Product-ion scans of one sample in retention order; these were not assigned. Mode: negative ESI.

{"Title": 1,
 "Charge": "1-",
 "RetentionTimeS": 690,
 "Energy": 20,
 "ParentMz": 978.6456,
 "peak_list": [[59.0134, 7], [141.0153, 12], [162.8774, 3], [196.9759, 3], [223.0188, 22], [805.8862, 3], [805.9835, 100]]}

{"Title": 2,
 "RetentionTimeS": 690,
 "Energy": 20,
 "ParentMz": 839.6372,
 "peak_list": [[84.0109, 12], [85.0081, 10], [89.0231, 4], [780.6343, 100], [839.6335, 9]]}

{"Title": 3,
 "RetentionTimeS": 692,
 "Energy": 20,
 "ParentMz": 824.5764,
 "peak_list": [[119.0338, 20], [120.0389, 13], [179.0554, 27], [263.8069, 14], [313.9316, 14], [662.5904, 12], [772.3724, 12], [772.5840, 100], [774.5926, 33], [824.5742, 17]]}

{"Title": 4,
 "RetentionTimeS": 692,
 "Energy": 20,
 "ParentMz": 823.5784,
 "peak_list": [[101.0213, 12], [179.0509, 12], [281.2495, 10], [316.9958, 13], [361.2398, 14], [540.0675, 14], [643.5847, 21], [764.4946, 11], [772.5867, 11], [773.5894, 100]]}

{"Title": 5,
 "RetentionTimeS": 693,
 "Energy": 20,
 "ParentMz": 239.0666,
 "peak_list": [[83.0499, 11], [114.9223, 11], [178.0476, 8], [195.1363, 12], [196.0403, 2], [207.0380, 22], [218.7621, 12], [223.0282, 5], [239.0643, 100]]}

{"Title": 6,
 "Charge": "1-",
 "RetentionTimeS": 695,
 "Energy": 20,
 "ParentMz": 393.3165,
 "peak_list": [[59.0131, 54], [63.0053, 43], [65.0014, 25], [158.1340, 21], [255.2305, 31], [283.2635, 50], [306.1732, 37], [311.1689, 100], [311.2960, 28], [363.1247, 24]]}

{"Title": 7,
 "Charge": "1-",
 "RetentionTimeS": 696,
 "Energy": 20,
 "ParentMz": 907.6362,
 "peak_list": [[59.0134, 12], [118.9668, 11], [131.9419, 9], [141.0138, 8], [281.2447, 10], [342.1472, 7], [744.5532, 34], [826.5548, 46], [868.9932, 8], [907.6362, 100]]}

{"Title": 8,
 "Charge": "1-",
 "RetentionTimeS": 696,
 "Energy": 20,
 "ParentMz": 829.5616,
 "peak_list": [[68.9945, 12], [112.9851, 100], [255.2311, 6], [283.2704, 7], [366.2233, 6], [409.4037, 5], [558.5737, 9], [747.5624, 7], [827.7490, 6], [829.5725, 7]]}

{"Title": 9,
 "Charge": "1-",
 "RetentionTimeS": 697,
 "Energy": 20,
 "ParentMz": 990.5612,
 "peak_list": [[40.9674, 7], [141.0163, 26], [281.2440, 10], [453.9336, 8], [744.5558, 20], [772.6296, 7], [826.5574, 100], [827.5612, 9], [908.5580, 19], [990.5610, 28]]}

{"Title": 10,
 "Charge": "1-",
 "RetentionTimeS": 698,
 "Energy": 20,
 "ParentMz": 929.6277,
 "peak_list": [[59.0137, 9], [117.0152, 8], [118.9660, 6], [130.9439, 17], [141.0169, 100], [142.0183, 13], [143.9904, 5], [156.9787, 5], [772.6336, 5], [858.8618, 5]]}

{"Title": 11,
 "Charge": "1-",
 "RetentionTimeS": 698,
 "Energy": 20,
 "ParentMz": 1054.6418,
 "peak_list": [[89.0250, 12], [312.1734, 14], [350.6766, 11], [798.6570, 16], [812.6526, 9], [890.6386, 100], [912.6135, 12], [938.3545, 7], [994.6276, 21], [995.6340, 8]]}

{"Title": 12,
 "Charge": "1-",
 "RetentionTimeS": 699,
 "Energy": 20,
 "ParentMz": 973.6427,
 "peak_list": [[122.9672, 8], [158.9740, 11], [385.3312, 8], [810.6398, 27], [890.6335, 8], [891.6397, 100], [892.6433, 13], [913.6200, 10], [914.6268, 9], [973.6469, 25]]}

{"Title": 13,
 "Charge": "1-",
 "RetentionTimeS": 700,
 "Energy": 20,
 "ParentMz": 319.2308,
 "peak_list": [[79.9570, 23], [80.9639, 8], [101.0032, 8], [101.0940, 6], [110.8538, 7], [112.9860, 7], [228.9813, 6], [272.0538, 7], [309.2831, 9], [319.2307, 100]]}

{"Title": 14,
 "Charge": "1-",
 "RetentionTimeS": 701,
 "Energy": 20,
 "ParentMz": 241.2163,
 "peak_list": [[59.0141, 40], [125.1005, 26], [136.0527, 18], [151.1164, 17], [152.9938, 21], [178.1637, 9], [179.1394, 10], [183.9994, 14], [241.2133, 100]]}

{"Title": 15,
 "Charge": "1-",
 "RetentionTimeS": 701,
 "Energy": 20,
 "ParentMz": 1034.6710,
 "peak_list": [[68.9953, 8], [112.9857, 100], [141.0149, 6], [223.0182, 8], [277.1824, 4], [810.6461, 5], [914.6265, 4], [974.6464, 6]]}

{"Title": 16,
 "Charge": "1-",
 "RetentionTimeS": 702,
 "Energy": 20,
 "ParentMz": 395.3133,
 "peak_list": [[64.0056, 5], [65.0017, 100], [114.0496, 3], [207.9366, 3], [231.0553, 4], [272.2207, 4], [283.2645, 13], [297.1552, 4], [311.1673, 4], [395.3121, 3]]}

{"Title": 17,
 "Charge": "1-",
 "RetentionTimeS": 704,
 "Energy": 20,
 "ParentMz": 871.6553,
 "peak_list": [[61.9875, 4], [68.9946, 7], [89.0220, 5], [112.9852, 100], [810.6459, 9], [811.6483, 95], [812.6519, 14], [836.6537, 3], [871.6512, 3]]}

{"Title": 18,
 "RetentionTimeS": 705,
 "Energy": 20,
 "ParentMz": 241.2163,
 "peak_list": [[59.0136, 86], [60.9319, 50], [79.9537, 30], [93.0163, 34], [100.9332, 34], [159.1669, 37], [161.0929, 91], [195.1727, 100], [221.2568, 26]]}

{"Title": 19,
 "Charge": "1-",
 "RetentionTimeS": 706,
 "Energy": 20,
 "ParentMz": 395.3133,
 "peak_list": [[42.9979, 9], [63.0032, 10], [64.0044, 22], [65.0010, 100], [69.0832, 9], [112.9815, 7], [232.0163, 5], [253.1408, 5], [333.7773, 10], [337.2017, 6]]}

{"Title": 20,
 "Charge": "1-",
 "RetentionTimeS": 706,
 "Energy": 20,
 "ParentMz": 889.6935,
 "peak_list": [[61.9881, 100], [130.9413, 25], [131.9435, 9], [262.3288, 6], [488.2361, 7], [797.8130, 10], [799.6500, 9], [815.6667, 9], [816.6609, 7], [829.6839, 23]]}

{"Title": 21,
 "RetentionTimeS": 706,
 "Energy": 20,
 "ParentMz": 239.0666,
 "peak_list": [[59.0137, 99], [86.9223, 26], [145.9285, 22], [154.0612, 95], [179.1052, 42], [195.1361, 61], [198.8275, 27], [207.0370, 80], [223.0269, 96], [239.0668, 100]]}

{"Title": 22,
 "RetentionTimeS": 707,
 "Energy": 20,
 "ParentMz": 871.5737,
 "peak_list": [[61.9890, 75], [65.0317, 7], [112.9851, 43], [186.0935, 6], [351.9435, 7], [372.8028, 5], [707.2375, 6], [797.6542, 100], [798.6586, 6], [811.6493, 42]]}

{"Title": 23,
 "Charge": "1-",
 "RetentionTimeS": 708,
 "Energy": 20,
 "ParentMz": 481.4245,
 "peak_list": [[59.0138, 100], [61.0187, 12], [61.9888, 14], [81.0326, 5], [83.0508, 12], [108.9956, 4], [255.2310, 7], [421.2986, 42], [461.2939, 4], [481.4254, 16]]}

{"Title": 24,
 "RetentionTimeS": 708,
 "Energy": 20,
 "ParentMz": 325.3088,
 "peak_list": [[153.0889, 15], [170.0030, 12], [183.0107, 11], [198.0308, 10], [224.0636, 12], [225.0530, 16], [261.2219, 7], [289.0356, 7], [307.1901, 24], [325.3105, 100]]}

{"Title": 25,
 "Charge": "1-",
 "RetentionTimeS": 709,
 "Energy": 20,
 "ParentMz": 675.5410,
 "peak_list": [[255.2322, 100], [256.2361, 10], [265.0046, 15], [277.1838, 10], [325.1805, 6], [403.2579, 4], [447.2722, 5], [511.0243, 5], [585.7249, 6], [630.1863, 4]]}

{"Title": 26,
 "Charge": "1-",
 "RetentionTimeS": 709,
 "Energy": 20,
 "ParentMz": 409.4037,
 "peak_list": [[96.9906, 9], [389.2743, 12], [409.4037, 100]]}

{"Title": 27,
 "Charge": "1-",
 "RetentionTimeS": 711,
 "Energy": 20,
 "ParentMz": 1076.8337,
 "peak_list": [[174.1649, 5], [266.7870, 5], [277.1837, 100], [278.1747, 5], [278.1923, 6], [374.7509, 6], [578.7347, 8], [970.5494, 5], [1005.9893, 7], [1076.8373, 54]]}

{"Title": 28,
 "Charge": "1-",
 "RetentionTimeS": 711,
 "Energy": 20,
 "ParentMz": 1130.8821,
 "peak_list": [[305.0250, 18], [305.2147, 100], [306.2158, 5], [331.1754, 5], [383.0083, 4], [461.9725, 6], [710.8281, 4], [824.6755, 4], [1010.6436, 4], [1130.8809, 47]]}

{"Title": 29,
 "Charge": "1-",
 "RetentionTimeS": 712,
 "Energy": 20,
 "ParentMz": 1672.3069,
 "peak_list": [[114.5937, 7], [407.0936, 7], [444.5731, 8], [591.4665, 7], [595.5724, 8], [787.0152, 6], [846.6467, 37], [847.6458, 12], [1576.3004, 8], [1672.3082, 100]]}

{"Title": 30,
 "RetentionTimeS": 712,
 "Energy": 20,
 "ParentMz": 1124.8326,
 "peak_list": [[85.1019, 8], [297.1505, 8], [300.1570, 5], [325.1836, 100], [539.7370, 5], [798.6488, 5], [1030.1353, 4], [1049.4194, 6], [1118.6300, 4], [1124.8348, 31]]}

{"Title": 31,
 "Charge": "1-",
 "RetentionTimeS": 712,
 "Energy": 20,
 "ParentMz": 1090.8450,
 "peak_list": [[61.9889, 11], [265.1467, 78], [291.1981, 100], [292.2053, 16], [395.3905, 12], [479.6765, 15], [675.0939, 11], [769.2761, 17], [972.8139, 10], [1090.8529, 72]]}

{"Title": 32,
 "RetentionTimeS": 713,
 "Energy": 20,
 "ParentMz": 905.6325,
 "peak_list": [[78.9191, 15], [80.9167, 5], [103.0036, 7], [411.2667, 5], [738.9224, 4], [748.8266, 5], [824.6132, 7], [824.6630, 30], [846.6422, 100], [905.6370, 75]]}

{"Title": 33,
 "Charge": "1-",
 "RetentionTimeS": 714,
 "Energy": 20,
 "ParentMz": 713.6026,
 "peak_list": [[41.9975, 47], [59.0139, 100], [119.0346, 75], [283.2614, 66], [295.2742, 94], [455.1329, 43], [519.7898, 31], [581.3345, 59], [653.5390, 35], [653.6307, 36]]}

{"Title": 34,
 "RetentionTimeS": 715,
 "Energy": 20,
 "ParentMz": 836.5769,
 "peak_list": [[61.9863, 9], [105.0094, 9], [208.9701, 9], [309.2788, 41], [333.2451, 9], [754.5743, 100], [754.6871, 10], [755.5749, 26], [800.6571, 12], [836.5792, 76]]}

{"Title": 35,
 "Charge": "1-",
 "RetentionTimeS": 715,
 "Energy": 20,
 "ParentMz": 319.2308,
 "peak_list": [[59.9376, 3], [154.9642, 4], [190.7775, 6], [214.9648, 12], [245.0078, 8], [319.2291, 100]]}

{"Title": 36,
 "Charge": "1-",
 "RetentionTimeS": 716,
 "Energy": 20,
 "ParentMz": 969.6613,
 "peak_list": [[100.9338, 15], [158.9745, 100], [159.9748, 26]]}

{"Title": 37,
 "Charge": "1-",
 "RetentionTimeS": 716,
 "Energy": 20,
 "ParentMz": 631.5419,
 "peak_list": [[59.0131, 84], [141.0168, 100], [199.1666, 59], [259.0026, 55], [317.7128, 47], [346.2290, 35], [354.1870, 46], [507.2925, 66], [607.4263, 36], [607.4949, 44]]}

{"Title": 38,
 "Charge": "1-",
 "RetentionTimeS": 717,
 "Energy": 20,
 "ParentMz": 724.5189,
 "peak_list": [[59.0131, 28], [100.9333, 25], [126.1005, 14], [130.9438, 100], [131.9447, 9], [256.2317, 13], [282.2477, 10], [283.2631, 16], [345.0713, 13], [584.4473, 13]]}

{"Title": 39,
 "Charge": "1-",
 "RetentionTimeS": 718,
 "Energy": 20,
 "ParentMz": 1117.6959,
 "peak_list": [[305.0194, 100], [309.1707, 18], [325.3062, 17], [821.0114, 13], [876.7535, 26], [886.2714, 15], [937.0852, 13], [958.3652, 14], [1056.8049, 14], [1117.6879, 15]]}

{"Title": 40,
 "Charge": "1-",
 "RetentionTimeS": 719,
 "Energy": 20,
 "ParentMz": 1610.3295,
 "peak_list": [[48.5756, 15], [105.5978, 14], [182.3110, 14], [245.2645, 14], [532.2946, 14], [730.2570, 13], [800.6592, 100], [1042.2040, 15], [1285.5811, 18], [1610.3236, 24]]}

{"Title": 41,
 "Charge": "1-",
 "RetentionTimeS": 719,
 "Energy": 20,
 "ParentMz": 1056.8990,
 "peak_list": [[143.9921, 7], [255.0901, 9], [339.1976, 6], [339.3246, 4], [340.2079, 4], [559.0641, 6], [800.6611, 100], [801.6657, 17], [918.5645, 5], [954.9333, 4]]}

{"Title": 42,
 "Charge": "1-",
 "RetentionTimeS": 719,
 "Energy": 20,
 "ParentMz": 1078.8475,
 "peak_list": [[70.0606, 6], [106.9483, 4], [265.1477, 6], [269.0642, 5], [271.2015, 4], [277.1845, 100], [700.5440, 5], [869.1574, 4], [1018.6126, 5], [1078.8451, 41]]}

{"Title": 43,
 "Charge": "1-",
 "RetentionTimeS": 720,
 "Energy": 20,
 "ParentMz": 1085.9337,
 "peak_list": [[89.0220, 13], [426.9576, 11], [689.5142, 11], [800.6617, 27], [801.6632, 100], [839.6823, 13], [845.5627, 11], [861.6588, 20], [964.2269, 13], [1025.6715, 15]]}

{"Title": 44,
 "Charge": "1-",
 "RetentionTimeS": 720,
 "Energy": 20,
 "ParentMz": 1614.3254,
 "peak_list": [[327.4660, 21], [372.3130, 32], [385.1890, 20], [426.8730, 26], [734.7632, 22], [800.6594, 100], [812.6677, 35], [1061.6571, 26], [1446.9777, 42], [1614.3319, 62]]}

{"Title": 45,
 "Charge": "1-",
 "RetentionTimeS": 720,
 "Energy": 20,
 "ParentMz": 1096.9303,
 "peak_list": [[209.1194, 6], [280.9773, 6], [325.1812, 22], [450.3217, 6], [651.8909, 4], [811.6847, 5], [812.6590, 100], [813.6678, 9], [875.9941, 5], [932.6086, 7]]}

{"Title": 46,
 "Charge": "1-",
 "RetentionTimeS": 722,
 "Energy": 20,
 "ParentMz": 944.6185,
 "peak_list": [[101.9318, 6], [130.9431, 100], [131.9437, 17], [133.0505, 16], [158.9747, 82], [259.7067, 6], [311.1672, 11], [780.5941, 8], [812.6739, 6], [824.6550, 9]]}

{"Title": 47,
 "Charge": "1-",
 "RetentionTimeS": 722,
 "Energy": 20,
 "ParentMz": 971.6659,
 "peak_list": [[100.9334, 31], [101.9343, 8], [143.9909, 11], [158.9743, 100], [159.9776, 23], [255.2314, 7], [318.1510, 5], [807.5828, 4], [889.6046, 5], [950.5821, 6]]}

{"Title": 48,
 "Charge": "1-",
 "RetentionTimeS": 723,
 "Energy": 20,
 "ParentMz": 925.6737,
 "peak_list": [[68.9943, 4], [112.9845, 100], [113.9892, 4], [139.0053, 4], [141.0155, 20], [291.1957, 4], [398.8535, 4], [599.2504, 4], [690.9660, 4], [925.6685, 10]]}

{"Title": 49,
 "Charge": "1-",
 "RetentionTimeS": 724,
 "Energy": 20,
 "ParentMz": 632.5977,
 "peak_list": [[59.0131, 15], [125.0607, 7], [265.0438, 8], [275.9522, 8], [347.0096, 9], [376.3557, 9], [387.0641, 8], [511.0094, 8], [618.2241, 15], [632.5979, 100]]}

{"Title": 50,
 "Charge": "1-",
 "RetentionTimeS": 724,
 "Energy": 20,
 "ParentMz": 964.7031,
 "peak_list": [[137.0237, 12], [139.0065, 20], [141.0159, 100], [196.0744, 11], [255.2304, 13], [609.1324, 11], [822.6796, 13], [844.6544, 17], [904.6813, 11], [949.1257, 11]]}

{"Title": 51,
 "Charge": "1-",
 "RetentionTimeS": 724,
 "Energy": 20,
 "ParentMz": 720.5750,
 "peak_list": [[61.9864, 8], [68.9946, 26], [80.9137, 9], [81.9610, 9], [83.0246, 8], [112.9851, 100], [115.0789, 9], [336.7318, 8], [660.6181, 20], [684.6146, 10]]}

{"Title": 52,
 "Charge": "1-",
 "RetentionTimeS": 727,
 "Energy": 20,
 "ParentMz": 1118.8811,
 "peak_list": [[291.0480, 3], [291.1251, 6], [291.1990, 100], [312.3087, 4], [366.0780, 6], [510.4585, 4], [533.1611, 5], [664.2551, 6], [1024.9893, 5], [1118.8795, 37]]}

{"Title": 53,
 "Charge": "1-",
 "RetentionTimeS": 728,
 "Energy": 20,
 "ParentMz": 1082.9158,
 "peak_list": [[101.0261, 7], [157.0695, 6], [190.9195, 6], [250.7589, 7], [396.8644, 6], [412.0776, 8], [615.4525, 7], [826.6778, 100], [827.6844, 10], [1082.9272, 6]]}

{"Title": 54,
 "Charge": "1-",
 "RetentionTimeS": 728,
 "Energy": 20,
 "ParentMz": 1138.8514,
 "peak_list": [[158.9769, 7], [241.1206, 11], [311.1683, 100], [312.1700, 8], [550.1453, 11], [607.1512, 8], [710.3370, 8], [722.9133, 8], [752.5392, 7], [1138.8477, 60]]}

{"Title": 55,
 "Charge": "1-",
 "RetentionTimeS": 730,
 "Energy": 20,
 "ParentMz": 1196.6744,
 "peak_list": [[369.1282, 39], [406.1972, 27], [482.9308, 49], [534.4374, 24], [888.7964, 39], [987.1727, 41], [1054.6487, 25], [1136.5197, 33], [1136.6494, 100], [1196.6644, 32]]}

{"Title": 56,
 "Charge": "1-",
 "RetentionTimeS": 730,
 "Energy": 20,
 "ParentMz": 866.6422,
 "peak_list": [[85.0283, 32], [112.9851, 78], [336.2975, 39], [356.7620, 24], [396.7043, 29], [457.2037, 35], [727.4802, 25], [784.6129, 100], [807.5826, 41], [866.6400, 50]]}

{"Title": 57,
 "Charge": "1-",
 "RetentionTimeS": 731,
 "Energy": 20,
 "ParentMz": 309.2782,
 "peak_list": [[57.0070, 10], [57.9052, 9], [73.0321, 11], [161.1151, 30], [165.0512, 7], [189.0268, 5], [195.0345, 7], [227.1992, 7], [240.0410, 4], [309.2804, 100]]}

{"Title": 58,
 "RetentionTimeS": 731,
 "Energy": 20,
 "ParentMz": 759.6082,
 "peak_list": [[68.9951, 8], [112.9855, 100]]}

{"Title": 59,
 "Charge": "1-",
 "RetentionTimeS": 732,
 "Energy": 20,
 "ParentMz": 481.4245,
 "peak_list": [[59.0138, 100], [60.0160, 10], [61.0165, 11], [61.9877, 14], [81.0328, 5], [83.0500, 7], [141.0178, 7], [421.2956, 57], [422.2972, 10], [481.4269, 14]]}

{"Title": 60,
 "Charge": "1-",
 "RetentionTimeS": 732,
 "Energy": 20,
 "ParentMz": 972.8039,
 "peak_list": [[61.9885, 6], [116.9672, 5], [141.0175, 14], [158.9726, 5], [159.9759, 9], [325.1821, 100], [326.1881, 6], [830.6920, 4], [852.6792, 22], [912.7009, 4]]}

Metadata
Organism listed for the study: Mesocricetus auratus
Mass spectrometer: Agilent 6545 QTOF
Run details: material: Brain; chromatography: Reversed phase; Agilent InfinityLab Poroshell 120 EC-C18 (100 x 3mm,2.7um)
Study: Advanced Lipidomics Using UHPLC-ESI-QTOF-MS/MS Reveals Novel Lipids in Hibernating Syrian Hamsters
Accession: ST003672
